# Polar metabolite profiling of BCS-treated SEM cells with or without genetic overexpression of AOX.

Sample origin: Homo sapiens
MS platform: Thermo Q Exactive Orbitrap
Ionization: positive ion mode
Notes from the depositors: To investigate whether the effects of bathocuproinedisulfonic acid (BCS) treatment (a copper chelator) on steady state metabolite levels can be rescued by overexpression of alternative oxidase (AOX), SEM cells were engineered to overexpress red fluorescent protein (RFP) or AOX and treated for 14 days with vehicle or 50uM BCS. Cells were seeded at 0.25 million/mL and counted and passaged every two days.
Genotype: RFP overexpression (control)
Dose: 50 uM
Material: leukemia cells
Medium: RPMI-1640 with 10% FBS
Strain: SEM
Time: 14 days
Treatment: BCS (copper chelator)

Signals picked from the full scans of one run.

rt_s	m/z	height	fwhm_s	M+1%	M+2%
510	330.057	7.8e4	8	-	-
510	230.113	6.6e4	17	-	-
512	563.107	2.2e5	12	25	-
512	307.025	5.7e4	24	-	-
512	159.149	4.3e4	26	-	-
512	261.120	4.2e4	14	-	-
513	219.097	3.2e5	12	-	-
513	164.066	1.1e5	27	-	-
513	143.995	7.2e4	15	-	-
513	346.123	6.7e4	8	-	-
515	123.988	2.6e5	14	-	-
515	185.963	2.1e5	15	-	-
515	191.102	1.6e5	11	-	-
515	205.118	1.3e5	11	-	-
515	187.107	9.8e4	11	-	-
515	344.107	9.3e4	11	-	-
515	228.097	3.9e4	6	-	-
516	107.065	5.9e5	6	-	-
516	185.055	1.2e5	11	-	-
516	327.102	1.2e5	11	-	-
516	187.096	4.9e4	23	-	-
516	167.045	4.9e4	9	-	-
516	201.087	4.8e4	11	-	-
518	292.102	5.3e5	15	13	-
518	225.048	1.2e5	11	-	-
518	429.169	8.6e4	6	-	-
518	120.061	8.2e4	9	-	-
518	581.006	7.4e4	8	-	-
518	354.075	6.8e4	9	-	-
518	255.008	6.1e4	20	-	-
518	120.069	6.0e4	12	-	-
518	252.143	4.7e4	14	-	-
518	431.382	4.5e4	14	-	-
518	139.988	4.5e4	12	-	-
518	230.174	3.8e4	17	-	-
519	348.067	1.8e5	12	-	-
519	124.072	1.6e5	9	-	-
519	144.102	4.1e4	17	-	-
519	270.278	3.9e4	15	-	-
521	123.040	1.9e5	29	-	-
